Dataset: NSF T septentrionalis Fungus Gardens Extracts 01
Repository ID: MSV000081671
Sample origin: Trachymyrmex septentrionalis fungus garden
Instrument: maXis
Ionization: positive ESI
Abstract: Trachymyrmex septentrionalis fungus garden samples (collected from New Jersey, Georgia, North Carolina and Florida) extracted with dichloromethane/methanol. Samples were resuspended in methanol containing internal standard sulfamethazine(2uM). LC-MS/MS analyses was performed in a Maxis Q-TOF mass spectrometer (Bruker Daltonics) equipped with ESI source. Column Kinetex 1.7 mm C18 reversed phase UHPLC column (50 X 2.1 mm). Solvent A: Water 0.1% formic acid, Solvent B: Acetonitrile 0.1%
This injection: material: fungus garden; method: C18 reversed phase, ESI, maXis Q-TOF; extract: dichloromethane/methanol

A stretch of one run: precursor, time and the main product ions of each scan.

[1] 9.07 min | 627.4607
m/z | 187.147 | 189.162 | 231.139 | 245.150 | 266.143 | 277.150 | 308.152 | 326.162 | 355.296 | 371.323 | 405.353 | 406.361 | 420.336 | 421.341 | 423.361 | 424.364 | 425.369 | 437.338 | 438.347 | 463.304 | 568.416 | 569.418 | 625.408
I(rel) | 328 | 331 | 334 | 322 | 324 | 363 | 804 | 692 | 318 | 337 | 510 | 426 | 516 | 877 | 10000 | 3435 | 577 | 1779 | 637 | 332 | 361 | 332 | 375

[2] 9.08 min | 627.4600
m/z | 233.195 | 259.205 | 260.109 | 266.134 | 308.152 | 313.249 | 369.311 | 387.317 | 421.344 | 422.352 | 423.361 | 424.360 | 425.371 | 437.338 | 438.347 | 439.353 | 455.347 | 456.294 | 625.443 | 627.456
I(rel) | 308 | 366 | 385 | 449 | 514 | 303 | 380 | 449 | 1864 | 558 | 10000 | 2788 | 471 | 952 | 443 | 583 | 313 | 333 | 484 | 466

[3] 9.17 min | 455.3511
m/z | 171.111 | 173.132 | 183.101 | 185.130 | 187.151 | 191.176 | 201.165 | 205.190 | 212.138 | 229.193 | 230.197 | 231.177 | 239.177 | 245.223 | 255.213 | 257.196 | 257.230 | 259.242 | 269.227 | 291.192 | 309.259 | 324.281 | 325.288 | 375.325 | 376.320 | 385.309 | 393.326 | 403.345 | 417.319 | 421.344 | 423.329 | 435.318 | 437.339 | 440.365 | 453.338 | 455.348
I(rel) | 1031 | 673 | 1188 | 1016 | 2820 | 1160 | 1260 | 787 | 730 | 2913 | 1532 | 687 | 730 | 1081 | 852 | 701 | 1532 | 1031 | 773 | 931 | 1088 | 5913 | 4824 | 2578 | 723 | 852 | 695 | 859 | 887 | 766 | 866 | 1660 | 1582 | 773 | 2664 | 10000

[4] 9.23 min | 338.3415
m/z | 177.165 | 181.163 | 184.164 | 194.187 | 196.208 | 198.183 | 199.191 | 205.195 | 206.210 | 209.191 | 212.240 | 219.208 | 221.225 | 226.212 | 233.230 | 237.235 | 240.225 | 240.272 | 247.244 | 255.110 | 255.254 | 256.262 | 257.266 | 261.258 | 261.277 | 266.288 | 268.268 | 268.304 | 269.259 | 296.336 | 297.337 | 303.302 | 304.310 | 305.312 | 321.318 | 338.344
I(rel) | 3323 | 1141 | 893 | 1002 | 933 | 2172 | 1825 | 3234 | 962 | 2440 | 1379 | 1766 | 1022 | 982 | 1161 | 1935 | 903 | 2391 | 1578 | 982 | 1508 | 6836 | 1250 | 1528 | 1171 | 1935 | 913 | 973 | 1112 | 4633 | 2213 | 5854 | 1518 | 883 | 6143 | 10000

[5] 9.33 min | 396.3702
m/z | 171.118 | 173.132 | 185.135 | 187.152 | 188.148 | 189.163 | 191.168 | 199.147 | 200.158 | 201.164 | 213.165 | 214.164 | 215.180 | 217.194 | 220.210 | 227.183 | 231.185 | 241.192 | 243.215 | 247.240 | 255.207 | 256.213 | 269.194 | 269.231 | 275.289 | 284.242 | 287.274 | 288.278 | 290.993 | 327.306 | 329.320 | 330.330 | 338.346 | 353.238 | 381.315 | 396.367
I(rel) | 1753 | 4167 | 9958 | 1795 | 2073 | 4444 | 1967 | 8828 | 4254 | 4422 | 10000 | 2201 | 1753 | 2949 | 1582 | 3976 | 1817 | 6539 | 1688 | 1645 | 8162 | 2458 | 1688 | 1880 | 2308 | 2416 | 3269 | 2159 | 2115 | 4680 | 1624 | 2757 | 3164 | 2073 | 5472 | 9233

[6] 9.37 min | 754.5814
m/z | 177.168 | 184.074 | 201.163 | 227.106 | 233.158 | 241.154 | 245.225 | 257.230 | 274.252 | 275.238 | 276.242 | 291.088 | 292.264 | 300.290 | 311.144 | 341.275 | 365.131 | 366.151 | 380.312 | 410.316 | 419.316 | 423.353 | 431.186 | 437.345 | 439.359 | 451.322 | 453.341 | 463.277 | 563.507 | 613.517 | 751.464 | 751.503 | 751.551 | 752.474 | 752.536 | 754.571
I(rel) | 2219 | 10000 | 1422 | 2474 | 1942 | 1410 | 1942 | 3340 | 7480 | 6753 | 1699 | 1422 | 2693 | 1722 | 1422 | 1353 | 2405 | 1503 | 1780 | 1561 | 1526 | 5200 | 1583 | 4231 | 3606 | 1595 | 2498 | 1583 | 4126 | 1815 | 3550 | 2428 | 2324 | 2878 | 1376 | 1445

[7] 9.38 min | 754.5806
m/z | 184.072 | 189.166 | 231.210 | 257.236 | 265.190 | 274.251 | 275.238 | 283.126 | 292.266 | 293.277 | 300.286 | 409.344 | 421.312 | 421.349 | 423.363 | 424.363 | 425.297 | 425.362 | 437.339 | 438.344 | 439.315 | 439.352 | 453.337 | 455.344 | 556.516 | 558.522 | 563.510 | 574.532 | 613.519 | 689.526 | 691.528 | 750.522 | 751.464 | 751.544 | 752.450 | 752.505
I(rel) | 10000 | 1581 | 2037 | 1888 | 1567 | 7803 | 7236 | 1692 | 4087 | 1914 | 3135 | 2358 | 2482 | 3259 | 5137 | 2260 | 1790 | 3259 | 8789 | 2556 | 1876 | 2098 | 1678 | 2235 | 4705 | 2284 | 1840 | 1692 | 1827 | 1593 | 1678 | 1888 | 3147 | 3333 | 2876 | 2272

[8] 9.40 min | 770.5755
m/z | 184.072 | 185.079 | 185.134 | 223.204 | 255.210 | 273.218 | 277.221 | 290.247 | 291.236 | 299.200 | 300.287 | 307.167 | 314.284 | 317.249 | 402.342 | 409.348 | 420.346 | 422.359 | 423.362 | 424.374 | 437.342 | 438.349 | 439.320 | 439.362 | 453.340 | 467.325 | 481.291 | 508.410 | 554.518 | 572.511 | 608.523 | 613.513 | 629.512 | 708.534 | 736.505 | 767.494
I(rel) | 10000 | 1053 | 806 | 939 | 1295 | 1584 | 1685 | 3008 | 1208 | 926 | 1859 | 1000 | 946 | 1343 | 1276 | 1141 | 1932 | 833 | 4343 | 1611 | 1980 | 933 | 1276 | 1262 | 1443 | 839 | 1396 | 912 | 1006 | 953 | 919 | 2798 | 1087 | 1027 | 1020 | 1550

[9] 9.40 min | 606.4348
m/z | 173.135 | 188.142 | 189.129 | 192.184 | 207.103 | 217.118 | 229.084 | 231.070 | 234.151 | 235.134 | 257.226 | 257.249 | 258.148 | 264.275 | 276.157 | 277.158 | 279.146 | 294.168 | 304.153 | 309.255 | 313.274 | 322.153 | 336.179 | 337.191 | 375.254 | 405.351 | 411.322 | 421.345 | 423.355 | 434.285 | 494.299 | 496.278 | 535.528 | 603.422 | 603.456 | 604.445
I(rel) | 1842 | 1699 | 4419 | 1932 | 1771 | 4241 | 1717 | 1950 | 2039 | 2719 | 2021 | 2933 | 6797 | 1824 | 10000 | 2289 | 1663 | 2594 | 2021 | 3470 | 3704 | 4185 | 2826 | 3811 | 1753 | 1663 | 1896 | 3255 | 7067 | 6797 | 2218 | 1771 | 1968 | 1950 | 1860 | 2845

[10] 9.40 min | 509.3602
m/z | 173.134 | 182.085 | 191.109 | 192.180 | 195.117 | 196.108 | 196.128 | 202.108 | 209.156 | 223.080 | 225.219 | 285.265 | 289.241 | 290.248 | 291.262 | 321.126 | 337.111 | 347.257 | 372.360 | 407.327 | 413.169 | 447.304 | 457.480 | 467.352 | 469.103 | 475.327 | 477.324 | 481.348 | 485.742 | 493.352 | 506.370 | 507.301 | 507.354 | 507.431 | 507.472 | 509.357
I(rel) | 401 | 209 | 303 | 360 | 327 | 327 | 209 | 344 | 278 | 327 | 299 | 188 | 196 | 184 | 184 | 552 | 425 | 213 | 192 | 204 | 237 | 274 | 339 | 209 | 299 | 299 | 200 | 339 | 249 | 299 | 294 | 299 | 757 | 671 | 405 | 10000

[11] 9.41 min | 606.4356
m/z | 171.116 | 183.061 | 189.090 | 189.130 | 190.127 | 208.023 | 209.160 | 217.123 | 223.148 | 235.135 | 258.154 | 259.151 | 276.160 | 294.190 | 313.319 | 318.181 | 322.165 | 323.168 | 326.295 | 336.178 | 337.184 | 337.217 | 340.169 | 364.192 | 365.265 | 382.178 | 423.359 | 434.286 | 435.293 | 437.346 | 494.314 | 495.314 | 603.458 | 604.426 | 604.480 | 606.430
I(rel) | 590 | 1098 | 596 | 738 | 1140 | 649 | 602 | 1647 | 579 | 2881 | 2639 | 679 | 10000 | 579 | 596 | 614 | 5420 | 620 | 667 | 5342 | 992 | 584 | 649 | 1493 | 679 | 1069 | 1322 | 3323 | 974 | 1316 | 1145 | 791 | 614 | 1021 | 809 | 3748

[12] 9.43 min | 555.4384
m/z | 181.087 | 183.124 | 190.130 | 191.187 | 193.119 | 202.165 | 203.140 | 209.134 | 217.157 | 225.116 | 233.194 | 237.113 | 257.227 | 259.206 | 260.202 | 263.242 | 266.999 | 267.211 | 285.220 | 286.283 | 288.020 | 288.233 | 298.160 | 329.173 | 338.248 | 339.280 | 357.301 | 405.346 | 411.380 | 423.361 | 424.366 | 424.414 | 425.371 | 468.380 | 498.356 | 500.345
I(rel) | 409 | 440 | 400 | 396 | 422 | 453 | 418 | 361 | 396 | 497 | 537 | 449 | 427 | 431 | 427 | 427 | 457 | 422 | 867 | 361 | 721 | 435 | 431 | 370 | 396 | 405 | 365 | 1777 | 519 | 10000 | 2979 | 691 | 444 | 651 | 405 | 383

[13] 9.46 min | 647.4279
m/z | 189.161 | 201.033 | 207.148 | 210.087 | 211.069 | 211.151 | 217.161 | 227.106 | 235.135 | 246.160 | 257.223 | 259.205 | 262.190 | 305.117 | 321.248 | 335.254 | 358.193 | 362.243 | 393.241 | 411.370 | 423.364 | 439.359 | 459.323 | 460.325 | 461.326 | 479.371 | 485.385 | 492.339 | 535.281 | 538.339 | 576.410 | 587.396 | 612.487 | 644.422 | 645.464 | 647.427
I(rel) | 284 | 237 | 162 | 143 | 144 | 235 | 163 | 211 | 156 | 147 | 156 | 287 | 151 | 274 | 141 | 245 | 228 | 153 | 141 | 147 | 450 | 221 | 2423 | 469 | 265 | 141 | 154 | 179 | 183 | 160 | 179 | 180 | 146 | 300 | 476 | 10000

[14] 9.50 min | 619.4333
m/z | 178.051 | 195.061 | 197.079 | 197.132 | 198.082 | 217.123 | 242.181 | 258.200 | 265.180 | 273.179 | 298.266 | 389.308 | 411.362 | 421.487 | 423.197 | 423.358 | 424.372 | 437.342 | 445.343 | 446.346 | 463.353 | 464.347 | 535.322 | 615.513 | 617.430 | 619.432
I(rel) | 73 | 83 | 2224 | 68 | 243 | 107 | 80 | 67 | 89 | 72 | 81 | 88 | 114 | 78 | 81 | 127 | 86 | 429 | 1881 | 707 | 590 | 158 | 140 | 67 | 172 | 10000

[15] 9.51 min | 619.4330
m/z | 174.105 | 185.132 | 191.178 | 197.079 | 198.084 | 211.095 | 215.185 | 217.156 | 227.138 | 233.126 | 242.071 | 243.139 | 243.201 | 271.177 | 292.074 | 388.317 | 397.347 | 403.343 | 411.364 | 412.366 | 421.347 | 423.359 | 424.375 | 428.348 | 437.339 | 445.276 | 445.344 | 446.346 | 460.325 | 463.351 | 464.364 | 604.415 | 616.586 | 617.419 | 617.478 | 619.433
I(rel) | 84 | 62 | 61 | 1815 | 222 | 386 | 97 | 72 | 69 | 67 | 66 | 68 | 67 | 61 | 72 | 88 | 69 | 78 | 212 | 78 | 103 | 173 | 91 | 63 | 223 | 74 | 1244 | 672 | 75 | 240 | 117 | 62 | 112 | 229 | 99 | 10000

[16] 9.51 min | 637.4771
m/z | 173.129 | 211.095 | 223.145 | 251.140 | 259.176 | 267.205 | 269.149 | 269.192 | 273.219 | 283.166 | 311.161 | 329.165 | 335.197 | 353.209 | 363.269 | 378.263 | 381.273 | 382.276 | 423.289 | 423.359 | 424.283 | 424.356 | 435.327 | 437.341 | 439.368 | 441.302 | 463.370 | 465.328 | 493.393 | 525.364 | 553.423 | 577.462 | 605.425 | 606.420 | 634.450 | 635.447
I(rel) | 1329 | 1949 | 2761 | 2925 | 1168 | 1503 | 5420 | 1401 | 1259 | 2366 | 1371 | 1249 | 2305 | 4214 | 3391 | 1229 | 9014 | 3035 | 3311 | 10000 | 2041 | 1482 | 1787 | 4844 | 1868 | 3057 | 1503 | 4619 | 2010 | 1726 | 3645 | 1229 | 1432 | 1432 | 2020 | 5664

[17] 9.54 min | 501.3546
m/z | 184.124 | 201.126 | 215.179 | 217.048 | 222.150 | 237.154 | 245.153 | 255.215 | 259.089 | 263.087 | 266.283 | 285.186 | 301.291 | 304.301 | 324.279 | 357.267 | 375.288 | 376.299 | 384.296 | 385.301 | 393.333 | 398.277 | 417.422 | 433.342 | 443.269 | 458.234 | 469.362 | 480.363 | 483.338 | 483.378 | 484.459 | 490.239 | 498.499 | 499.285 | 499.473 | 501.357
I(rel) | 1164 | 1115 | 1082 | 1164 | 1066 | 1509 | 1016 | 1099 | 1197 | 1639 | 1426 | 1131 | 1016 | 1082 | 1377 | 1328 | 8394 | 4246 | 2197 | 1344 | 1295 | 1099 | 1066 | 1476 | 1262 | 1229 | 1099 | 1262 | 1361 | 1066 | 1410 | 1311 | 2507 | 1918 | 1705 | 10000

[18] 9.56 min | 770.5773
m/z | 184.074 | 203.140 | 243.208 | 245.225 | 261.221 | 273.222 | 278.246 | 279.252 | 282.280 | 290.247 | 291.233 | 291.250 | 295.120 | 300.284 | 308.258 | 376.325 | 387.304 | 392.349 | 411.356 | 423.323 | 423.358 | 424.370 | 437.344 | 439.352 | 442.333 | 455.352 | 465.322 | 572.505 | 574.505 | 590.519 | 592.510 | 597.484 | 613.521 | 767.494 | 767.617 | 768.558
I(rel) | 6313 | 953 | 1193 | 1113 | 1359 | 1879 | 6475 | 1252 | 1219 | 10000 | 1345 | 1838 | 973 | 2112 | 6001 | 1285 | 992 | 2345 | 1453 | 912 | 4817 | 1306 | 3132 | 1466 | 1432 | 1499 | 1366 | 4043 | 1053 | 3237 | 1186 | 1246 | 3018 | 1306 | 1026 | 1033

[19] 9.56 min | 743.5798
m/z | 185.133 | 199.147 | 201.163 | 202.169 | 205.157 | 211.153 | 215.172 | 219.169 | 227.178 | 233.156 | 234.156 | 241.075 | 249.150 | 255.206 | 259.080 | 277.221 | 285.218 | 305.164 | 327.271 | 405.317 | 409.340 | 423.361 | 433.306 | 437.338 | 438.351 | 439.353 | 451.317 | 452.319 | 550.526 | 603.537 | 604.531 | 663.495 | 664.510 | 665.501 | 685.474 | 686.485
I(rel) | 1938 | 3083 | 2272 | 1884 | 2363 | 1718 | 1459 | 1376 | 1505 | 10000 | 1616 | 3638 | 2474 | 1625 | 1339 | 1256 | 1311 | 1495 | 1422 | 3250 | 2189 | 6133 | 2003 | 3628 | 3010 | 2751 | 2133 | 1801 | 1606 | 5376 | 2493 | 4072 | 1487 | 1875 | 3999 | 1283

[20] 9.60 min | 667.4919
m/z | 219.175 | 245.136 | 267.215 | 333.288 | 351.300 | 352.289 | 359.030 | 369.309 | 387.315 | 405.349 | 423.362 | 424.365 | 425.378 | 665.479 | 665.581
I(rel) | 832 | 938 | 316 | 473 | 1506 | 630 | 924 | 1061 | 335 | 545 | 10000 | 3206 | 386 | 459 | 405

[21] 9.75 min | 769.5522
m/z | 184.071 | 188.120 | 191.181 | 201.161 | 228.145 | 243.153 | 265.185 | 288.157 | 293.214 | 298.141 | 315.209 | 316.162 | 332.146 | 334.168 | 335.168 | 350.159 | 351.162 | 352.179 | 361.214 | 407.369 | 409.237 | 421.349 | 422.350 | 423.363 | 424.358 | 425.342 | 437.345 | 438.343 | 439.355 | 469.317 | 522.259 | 765.559 | 766.571 | 767.528 | 767.612 | 767.650
I(rel) | 6719 | 1609 | 1635 | 1841 | 1570 | 2020 | 2754 | 2588 | 2124 | 1544 | 1570 | 1648 | 3809 | 9912 | 7388 | 2380 | 1711 | 8301 | 1711 | 2600 | 1788 | 1957 | 2136 | 10000 | 3552 | 1918 | 5933 | 1892 | 3501 | 1930 | 1558 | 3140 | 2201 | 4233 | 1957 | 1558

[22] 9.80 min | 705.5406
m/z | 267.001 | 355.069 | 407.358 | 421.347 | 423.360 | 424.360 | 437.341 | 438.345 | 439.351 | 440.361 | 563.500 | 702.470 | 703.504
I(rel) | 343 | 615 | 438 | 451 | 1567 | 631 | 10000 | 4170 | 1503 | 308 | 1144 | 378 | 1063

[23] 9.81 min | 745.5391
m/z | 185.140 | 201.163 | 233.222 | 241.067 | 245.157 | 249.185 | 271.202 | 275.160 | 275.202 | 282.055 | 307.194 | 321.167 | 328.270 | 331.234 | 361.216 | 403.346 | 405.348 | 407.356 | 411.320 | 411.364 | 423.316 | 423.358 | 424.365 | 425.243 | 431.251 | 438.344 | 439.358 | 459.314 | 460.329 | 465.274 | 603.525 | 604.526 | 605.506 | 637.426 | 743.525 | 745.537
I(rel) | 338 | 803 | 286 | 345 | 364 | 468 | 296 | 348 | 356 | 283 | 543 | 468 | 299 | 299 | 395 | 281 | 475 | 299 | 291 | 312 | 275 | 1390 | 364 | 283 | 275 | 475 | 621 | 494 | 343 | 345 | 1455 | 327 | 312 | 379 | 3694 | 10000

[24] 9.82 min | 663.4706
m/z | 177.127 | 204.183 | 219.173 | 220.178 | 225.107 | 237.225 | 241.159 | 245.089 | 267.172 | 269.187 | 277.224 | 282.160 | 285.226 | 295.244 | 306.274 | 333.285 | 351.302 | 352.290 | 353.300 | 369.312 | 375.266 | 395.241 | 396.237 | 405.348 | 409.259 | 423.364 | 424.365 | 461.338 | 462.340 | 563.502 | 633.469 | 647.455 | 660.476 | 661.461 | 661.642 | 663.462
I(rel) | 453 | 271 | 1735 | 365 | 522 | 406 | 246 | 365 | 253 | 335 | 365 | 273 | 260 | 255 | 315 | 665 | 2076 | 1317 | 276 | 966 | 401 | 1593 | 255 | 276 | 832 | 1089 | 656 | 1921 | 385 | 253 | 244 | 276 | 303 | 724 | 260 | 10000

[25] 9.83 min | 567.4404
m/z | 175.146 | 177.168 | 187.146 | 208.183 | 215.186 | 217.162 | 231.212 | 233.189 | 239.173 | 246.226 | 259.207 | 263.177 | 281.295 | 282.281 | 283.243 | 283.283 | 287.242 | 298.277 | 299.235 | 309.322 | 310.311 | 311.312 | 314.181 | 326.242 | 327.201 | 327.349 | 328.335 | 362.237 | 388.362 | 397.344 | 423.362 | 424.370 | 425.366 | 450.380 | 534.426 | 567.440
I(rel) | 679 | 589 | 624 | 638 | 804 | 575 | 624 | 1538 | 707 | 568 | 575 | 596 | 659 | 3845 | 624 | 1074 | 762 | 707 | 1039 | 1046 | 7124 | 1219 | 630 | 630 | 568 | 1130 | 790 | 686 | 797 | 721 | 9790 | 3867 | 762 | 638 | 1406 | 10000

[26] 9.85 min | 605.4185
m/z | 182.085 | 183.061 | 183.098 | 184.071 | 191.104 | 193.119 | 209.079 | 219.133 | 219.174 | 227.087 | 237.074 | 243.213 | 248.208 | 249.179 | 257.180 | 277.180 | 282.189 | 295.190 | 297.184 | 313.276 | 405.356 | 421.350 | 423.356 | 437.339 | 445.337 | 446.346 | 456.359 | 463.353 | 473.382 | 490.312 | 491.321 | 602.435 | 602.547 | 603.443 | 603.518 | 605.424
I(rel) | 605 | 4041 | 515 | 396 | 527 | 399 | 630 | 412 | 396 | 412 | 457 | 478 | 396 | 667 | 461 | 791 | 482 | 556 | 408 | 782 | 671 | 688 | 857 | 667 | 1161 | 992 | 399 | 470 | 527 | 1091 | 404 | 3506 | 605 | 2571 | 396 | 10000

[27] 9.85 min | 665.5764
m/z | 171.113 | 177.127 | 185.130 | 215.041 | 219.175 | 220.177 | 223.150 | 225.111 | 237.218 | 245.093 | 245.222 | 262.178 | 296.251 | 301.154 | 333.290 | 337.269 | 339.102 | 351.299 | 352.289 | 369.308 | 387.316 | 395.243 | 405.341 | 407.376 | 421.350 | 423.362 | 427.327 | 461.339 | 495.257 | 591.427 | 605.415 | 631.429 | 633.437 | 662.460 | 662.510 | 663.468
I(rel) | 1185 | 4084 | 1148 | 773 | 7964 | 2281 | 934 | 765 | 3391 | 2192 | 927 | 869 | 824 | 2185 | 1266 | 1310 | 956 | 4966 | 3914 | 8647 | 2039 | 2178 | 1582 | 949 | 1317 | 2457 | 765 | 2075 | 1685 | 795 | 1324 | 1626 | 1361 | 1898 | 869 | 10000

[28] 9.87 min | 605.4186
m/z | 171.086 | 175.018 | 177.127 | 181.087 | 183.061 | 196.075 | 198.151 | 209.082 | 237.072 | 241.196 | 247.211 | 267.217 | 273.225 | 277.183 | 300.266 | 378.200 | 393.346 | 418.421 | 419.355 | 422.283 | 423.361 | 437.341 | 445.341 | 446.340 | 463.356 | 464.357 | 490.315 | 491.327 | 495.292 | 547.393 | 570.458 | 580.322 | 602.439 | 603.433 | 603.557 | 605.412
I(rel) | 965 | 930 | 930 | 912 | 3684 | 895 | 930 | 1289 | 746 | 772 | 728 | 1053 | 781 | 886 | 825 | 1053 | 912 | 807 | 763 | 851 | 1176 | 3772 | 3965 | 2246 | 1114 | 956 | 2192 | 1219 | 833 | 781 | 869 | 825 | 5806 | 8623 | 1316 | 10000

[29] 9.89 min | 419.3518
m/z | 173.135 | 181.086 | 183.116 | 184.123 | 185.134 | 189.158 | 191.182 | 193.092 | 195.099 | 199.153 | 201.163 | 215.184 | 217.162 | 229.038 | 233.088 | 241.200 | 255.169 | 255.212 | 257.188 | 259.213 | 269.226 | 279.192 | 293.211 | 295.241 | 311.101 | 329.322 | 340.230 | 353.355 | 363.296 | 371.250 | 372.361 | 381.111 | 402.356 | 407.292 | 417.303 | 419.354
I(rel) | 486 | 930 | 521 | 669 | 415 | 627 | 620 | 796 | 746 | 591 | 817 | 1162 | 549 | 852 | 598 | 683 | 725 | 951 | 472 | 500 | 965 | 627 | 965 | 514 | 486 | 507 | 444 | 507 | 852 | 542 | 507 | 598 | 521 | 465 | 732 | 10000

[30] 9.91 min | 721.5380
m/z | 189.167 | 199.144 | 201.163 | 205.199 | 221.044 | 231.188 | 235.201 | 241.199 | 273.225 | 281.196 | 313.158 | 341.281 | 361.212 | 392.293 | 407.374 | 419.335 | 421.351 | 422.345 | 423.321 | 423.363 | 424.364 | 435.322 | 437.343 | 437.474 | 438.343 | 439.357 | 451.318 | 452.321 | 453.337 | 454.335 | 554.368 | 662.471 | 691.471 | 718.481 | 719.515 | 721.534
I(rel) | 444 | 326 | 326 | 457 | 426 | 329 | 336 | 345 | 329 | 363 | 367 | 373 | 326 | 342 | 426 | 407 | 681 | 743 | 373 | 3245 | 1113 | 457 | 10000 | 416 | 2937 | 1162 | 1175 | 820 | 1411 | 407 | 379 | 326 | 401 | 820 | 1091 | 985
